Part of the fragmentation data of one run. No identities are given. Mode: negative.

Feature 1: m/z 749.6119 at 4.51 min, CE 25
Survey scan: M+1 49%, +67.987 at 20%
283.2641 80
301.2111 9
309.2797 100
310.2830 6
749.6127 58

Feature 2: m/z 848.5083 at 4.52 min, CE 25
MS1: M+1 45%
99.9246 6
283.2633 11
301.2297 6
424.2287 4
707.4919 9
780.5223 100
848.5032 3

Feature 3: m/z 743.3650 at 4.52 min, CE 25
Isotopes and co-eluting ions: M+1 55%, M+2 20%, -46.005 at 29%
159.0837 100
168.0598 4
188.1428 4
229.2614 4
229.2844 4
283.2642 7
301.2305 5
339.2515 4
492.1681 4
563.6979 4
673.2866 5

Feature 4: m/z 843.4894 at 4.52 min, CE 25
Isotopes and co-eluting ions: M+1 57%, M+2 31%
202.1218 9
236.9292 11
248.0163 11
274.9465 13
283.2639 77
284.2676 8
301.2063 17
301.2402 13
322.0186 28
370.7348 9
432.0139 10
487.3622 9
500.4009 8
535.8726 10
559.2160 40
564.4249 10
769.4554 13
843.4872 100

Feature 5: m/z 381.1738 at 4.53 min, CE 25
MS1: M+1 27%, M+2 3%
99.9247 7
100.9326 2
115.9196 5
116.9275 24
117.9355 1
226.9439 1
337.1844 3
351.1634 1
369.1739 3
381.1737 100

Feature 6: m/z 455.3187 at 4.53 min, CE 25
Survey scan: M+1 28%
99.9248 6
100.9326 8
115.9197 100
116.9276 7
172.9541 15
425.1387 14

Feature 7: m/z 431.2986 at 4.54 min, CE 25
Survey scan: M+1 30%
158.9772 30
226.9663 37
274.9498 25
301.2229 100
321.2072 29
399.1259 36

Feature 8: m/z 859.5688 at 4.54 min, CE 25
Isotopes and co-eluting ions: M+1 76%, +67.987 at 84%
112.9848 32
152.8913 10
229.9097 9
283.2636 97
344.8179 9
723.5952 100
791.5897 14
799.6789 9

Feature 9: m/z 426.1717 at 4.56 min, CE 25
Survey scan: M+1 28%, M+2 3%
99.9248 91
100.9325 6
115.9197 72
116.9269 16
141.9355 9
144.9226 29
301.2206 7
381.1740 100

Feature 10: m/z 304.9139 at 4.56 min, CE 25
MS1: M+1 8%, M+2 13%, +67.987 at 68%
146.9604 18
174.9554 100
226.7851 3
304.9146 4

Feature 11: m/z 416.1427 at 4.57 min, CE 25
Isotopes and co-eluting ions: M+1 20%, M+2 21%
99.9260 16
100.9155 16
110.0953 16
116.9270 20
134.8929 23
164.1320 15
291.9513 16
297.1246 15
297.3503 19
301.2155 32
381.1732 100

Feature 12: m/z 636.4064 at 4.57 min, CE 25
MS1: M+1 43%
198.3090 13
355.1575 100
381.1744 85

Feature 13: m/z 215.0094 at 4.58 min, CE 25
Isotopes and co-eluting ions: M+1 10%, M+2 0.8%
214.9610 1
214.9702 1
215.0092 100
215.0480 1
215.0587 1
215.1275 1

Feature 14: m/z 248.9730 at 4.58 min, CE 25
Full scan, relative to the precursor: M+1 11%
112.9846 13
154.9730 1
180.9117 1
248.9730 100

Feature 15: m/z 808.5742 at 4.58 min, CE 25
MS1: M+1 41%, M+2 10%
283.2642 100
284.2677 4
301.2279 4
368.2437 3
723.5961 61
808.5740 71

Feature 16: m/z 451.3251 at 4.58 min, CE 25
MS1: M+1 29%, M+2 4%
112.8291 1
275.9565 1
301.2240 5
451.3250 100

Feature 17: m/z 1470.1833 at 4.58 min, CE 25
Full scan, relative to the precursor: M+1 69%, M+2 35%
283.2642 100
284.2671 8
722.5948 7
723.5965 71
724.5953 7

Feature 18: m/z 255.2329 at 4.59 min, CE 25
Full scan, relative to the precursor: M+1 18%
186.9289 8
255.2326 100

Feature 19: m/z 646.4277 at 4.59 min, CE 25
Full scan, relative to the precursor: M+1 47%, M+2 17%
96.0386 2
99.9245 9
110.9355 2
281.2492 7
301.2161 6
364.1713 57
397.1654 4
435.4444 2
540.6420 2
646.4272 100

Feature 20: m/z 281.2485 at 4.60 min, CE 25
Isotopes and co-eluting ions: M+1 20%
281.1749 1
281.2483 100
281.3218 1

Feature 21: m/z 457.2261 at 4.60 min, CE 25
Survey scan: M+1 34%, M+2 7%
99.9247 10
100.9326 7
115.9197 100
116.9275 11
172.9542 16
174.9552 3
283.2639 6
425.1390 18
457.2206 23

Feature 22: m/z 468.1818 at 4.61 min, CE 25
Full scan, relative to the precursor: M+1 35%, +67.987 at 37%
99.9244 59
115.9195 64
116.9276 44
142.1877 28
144.9219 29
180.1998 27
299.0089 30
301.1978 37
301.2316 73
364.7598 36
412.1914 87
414.2078 50
423.1823 32
424.1908 74
441.0006 34
455.1734 100
468.1813 41

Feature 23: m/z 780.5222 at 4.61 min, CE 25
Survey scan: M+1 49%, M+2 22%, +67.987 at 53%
99.9248 16
116.9274 5
283.2652 31
301.2294 15
707.4910 19
780.5223 100

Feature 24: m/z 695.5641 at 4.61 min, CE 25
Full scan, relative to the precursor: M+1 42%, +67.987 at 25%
218.0445 6
226.8112 19
255.2329 100
261.1188 6
283.2636 77
301.2211 11
329.6511 7
449.0978 6
695.5643 78

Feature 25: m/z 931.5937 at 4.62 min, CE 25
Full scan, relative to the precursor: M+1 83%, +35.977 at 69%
246.7666 13
301.2263 21
349.4049 16
577.7957 16
615.3358 15
913.5825 100
931.5872 80

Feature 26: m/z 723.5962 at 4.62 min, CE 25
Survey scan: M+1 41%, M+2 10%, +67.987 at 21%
283.2640 100
284.2675 4
723.5964 40

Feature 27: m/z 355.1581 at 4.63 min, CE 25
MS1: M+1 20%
87.1063 2
99.9247 7
115.9193 6
116.9275 22
230.0807 1
311.1659 2
355.1580 100

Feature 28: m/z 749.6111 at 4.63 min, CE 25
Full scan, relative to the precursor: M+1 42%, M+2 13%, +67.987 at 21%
167.0246 5
283.2642 86
284.2654 8
301.2214 9
305.1287 5
309.2797 100
310.2831 7
311.0777 6
367.3335 6
645.4385 6
687.6579 6
749.6110 75

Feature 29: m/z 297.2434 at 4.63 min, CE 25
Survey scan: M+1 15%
160.9750 3
297.2430 100

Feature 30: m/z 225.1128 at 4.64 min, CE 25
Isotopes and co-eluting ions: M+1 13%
99.0080 14
166.1563 14
181.1230 39
181.1588 16
225.1134 100

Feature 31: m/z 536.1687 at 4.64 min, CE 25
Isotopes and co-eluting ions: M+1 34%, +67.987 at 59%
115.9195 29
188.9717 29
197.2238 30
246.2706 32
424.1909 46
468.1798 100

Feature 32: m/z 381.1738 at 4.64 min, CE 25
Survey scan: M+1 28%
99.9247 7
100.9320 1
115.9196 6
116.9275 21
337.1835 2
351.1625 1
369.1729 3
377.1422 1
381.1736 100

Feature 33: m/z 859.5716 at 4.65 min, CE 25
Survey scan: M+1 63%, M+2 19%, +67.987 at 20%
97.0773 20
112.9013 23
112.9848 79
213.0551 46
256.2944 22
283.2649 69
301.2049 65
301.2443 49
497.3287 24
723.5959 100
786.0754 27

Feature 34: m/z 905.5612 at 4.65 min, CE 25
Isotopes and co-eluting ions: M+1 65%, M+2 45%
110.9323 24
110.9412 14
115.9195 100
122.1004 15
158.9744 79
217.2000 15
231.1718 18
268.3204 17
327.3022 17
388.2413 16

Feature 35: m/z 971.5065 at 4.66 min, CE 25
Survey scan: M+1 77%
103.0408 15
136.0243 12
152.9950 100
175.9200 14
179.8105 13
228.0085 25
301.2066 17
310.0690 15
406.2936 14
433.2370 20
458.1037 15
585.6989 15
653.7395 13
971.5030 19

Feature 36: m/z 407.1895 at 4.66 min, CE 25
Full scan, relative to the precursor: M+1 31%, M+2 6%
99.9247 17
100.9320 1
115.9197 10
116.9274 26
301.1947 1
301.2332 2
345.1893 1
363.1997 2
377.1789 1
389.1784 1
395.1894 2
403.1575 5
407.1892 100

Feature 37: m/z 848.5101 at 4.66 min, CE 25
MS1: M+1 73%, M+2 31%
89.3648 15
96.1601 16
123.4262 17
128.3707 18
219.3911 17
283.2647 21
780.5171 100

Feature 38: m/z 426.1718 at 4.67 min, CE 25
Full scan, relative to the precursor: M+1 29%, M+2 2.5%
99.9246 73
100.9324 7
115.9197 66
116.9273 13
144.9230 24
174.8531 3
301.2283 8
363.0983 3
381.1734 100

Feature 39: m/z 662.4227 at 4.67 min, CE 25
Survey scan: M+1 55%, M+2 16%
116.9273 9
381.1738 100

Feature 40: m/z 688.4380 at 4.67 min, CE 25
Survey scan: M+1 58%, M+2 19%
99.9247 6
115.9193 5
116.9276 13
301.2135 4
381.1734 100
407.1892 89
421.1704 4

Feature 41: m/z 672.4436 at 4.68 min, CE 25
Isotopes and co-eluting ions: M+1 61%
99.9245 10
109.0675 6
141.8261 7
185.0898 7
226.9119 20
301.2085 12
301.2405 9
364.1710 28
390.1862 35
397.1696 9
440.8718 7
451.0081 7
531.6732 7
605.9273 8
672.4435 100

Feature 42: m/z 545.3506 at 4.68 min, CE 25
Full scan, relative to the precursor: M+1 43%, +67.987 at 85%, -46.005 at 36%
178.0358 29
192.9225 32
301.2239 85
545.3528 100

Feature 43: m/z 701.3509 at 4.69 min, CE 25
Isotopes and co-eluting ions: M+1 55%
110.9360 47
115.9195 100
144.9029 44
158.9743 54
279.9409 48
287.2335 46
592.0187 43
699.6956 44

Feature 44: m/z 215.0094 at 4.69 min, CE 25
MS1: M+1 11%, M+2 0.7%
214.9600 1
215.0092 100
215.0483 1
215.0581 1
215.1278 1

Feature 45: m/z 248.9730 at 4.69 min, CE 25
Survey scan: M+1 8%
112.9845 10
154.9731 1
180.9115 1
248.9728 100

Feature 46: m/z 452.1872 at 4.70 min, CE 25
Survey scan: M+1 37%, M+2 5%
89.9578 12
99.9247 95
112.9841 13
115.9194 81
144.9219 21
196.0372 17
226.7688 15
226.7927 40
253.9980 12
255.2322 100
276.7479 15
301.2264 25
407.1902 93

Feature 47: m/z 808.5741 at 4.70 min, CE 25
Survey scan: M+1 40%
168.0611 12
190.9211 9
228.8277 23
283.2637 100
301.2028 11
301.2405 11
321.9001 10
460.7027 10
723.5970 47
808.5796 58

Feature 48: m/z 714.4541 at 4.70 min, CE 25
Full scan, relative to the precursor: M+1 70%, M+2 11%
99.9244 5
110.9370 4
115.9195 6
116.9275 9
167.8746 4
403.1557 4
407.1898 100
407.2522 5
448.3990 4

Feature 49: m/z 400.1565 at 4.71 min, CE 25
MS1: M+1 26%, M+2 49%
99.9245 87
115.9198 81
118.8987 51
129.1024 22
144.9226 42
227.9054 64
251.1246 21
301.2269 36
355.1580 100
364.1711 72

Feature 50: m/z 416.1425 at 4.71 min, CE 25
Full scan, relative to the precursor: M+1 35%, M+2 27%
115.0784 27
134.8943 34
157.0304 27
277.8380 29
293.9358 29
360.3338 25
381.1730 100

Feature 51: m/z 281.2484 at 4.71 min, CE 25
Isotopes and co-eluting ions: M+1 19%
281.1483 1
281.1760 1
281.2483 100

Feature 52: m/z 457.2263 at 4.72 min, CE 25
98.0840 4
99.9243 14
100.9323 7
115.9197 100
116.9275 13
127.1598 4
165.0956 4
172.9540 13
174.9551 18
255.2353 4
278.8820 4
283.2637 10
301.1999 5
301.2336 9
399.1838 5
425.1381 25

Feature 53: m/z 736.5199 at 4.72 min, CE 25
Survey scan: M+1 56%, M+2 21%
88.0210 1
148.8118 1
184.1258 2
436.8440 1
736.5188 100

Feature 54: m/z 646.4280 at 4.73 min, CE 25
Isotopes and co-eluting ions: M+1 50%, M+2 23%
97.9800 6
99.9245 10
227.2523 17
281.2498 10
301.2267 12
338.1547 6
357.0080 7
364.1707 63
448.5020 7
527.8555 7
646.4262 100

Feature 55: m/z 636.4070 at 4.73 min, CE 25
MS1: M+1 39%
90.8584 71
110.9442 79
381.1750 100
535.4459 75

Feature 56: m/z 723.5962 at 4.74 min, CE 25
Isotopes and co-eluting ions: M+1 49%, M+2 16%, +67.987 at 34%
283.2639 100
284.2676 3
723.5960 36

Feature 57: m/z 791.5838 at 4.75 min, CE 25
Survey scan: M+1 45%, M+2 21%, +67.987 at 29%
110.9372 5
126.0619 5
168.0536 6
227.9589 9
227.9822 9
283.2643 100
301.2129 9
313.3217 6
533.7482 7
723.5972 72

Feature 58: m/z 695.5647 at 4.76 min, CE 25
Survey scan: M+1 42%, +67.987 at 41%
140.0769 16
255.2340 100
283.2646 72
689.0368 19
689.1889 20
695.5685 73

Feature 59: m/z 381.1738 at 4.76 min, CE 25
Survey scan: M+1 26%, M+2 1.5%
99.9247 8
100.9325 1
115.9197 6
116.9275 22
117.9351 1
226.9460 1
337.1836 2
351.1635 1
369.1732 4
381.1736 100

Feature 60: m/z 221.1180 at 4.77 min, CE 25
118.8644 24
135.8204 27
152.0468 88
177.0345 57
177.0542 28
177.0913 43
177.1285 31
221.1176 100

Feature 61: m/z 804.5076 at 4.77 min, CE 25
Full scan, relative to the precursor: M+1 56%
144.8543 4
168.0402 4
255.2305 6
281.2484 8
374.2440 4
736.5206 100
744.5429 8

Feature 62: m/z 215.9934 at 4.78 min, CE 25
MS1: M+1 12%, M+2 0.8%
144.0079 2
215.9928 100

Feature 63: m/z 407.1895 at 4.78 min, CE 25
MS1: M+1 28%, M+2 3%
99.9246 19
100.9323 1
115.9196 10
116.9275 26
227.7988 1
301.2358 1
345.1891 2
363.2006 2
389.1801 2
395.1884 2
403.1583 5
407.1892 100

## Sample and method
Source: Mus musculus
Mass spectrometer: Thermo Q Exactive Plus Orbitrap
This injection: method: negative mode, reversed phase C18; material: liver; treatment: 24 h fasting then N-acetylcysteine; time: 3 h NAC; genotype: wild type; chromatography: Reversed phase; ACQUITY UPLC CSH C18 (100 x 2.1mm,1.7um)
Project: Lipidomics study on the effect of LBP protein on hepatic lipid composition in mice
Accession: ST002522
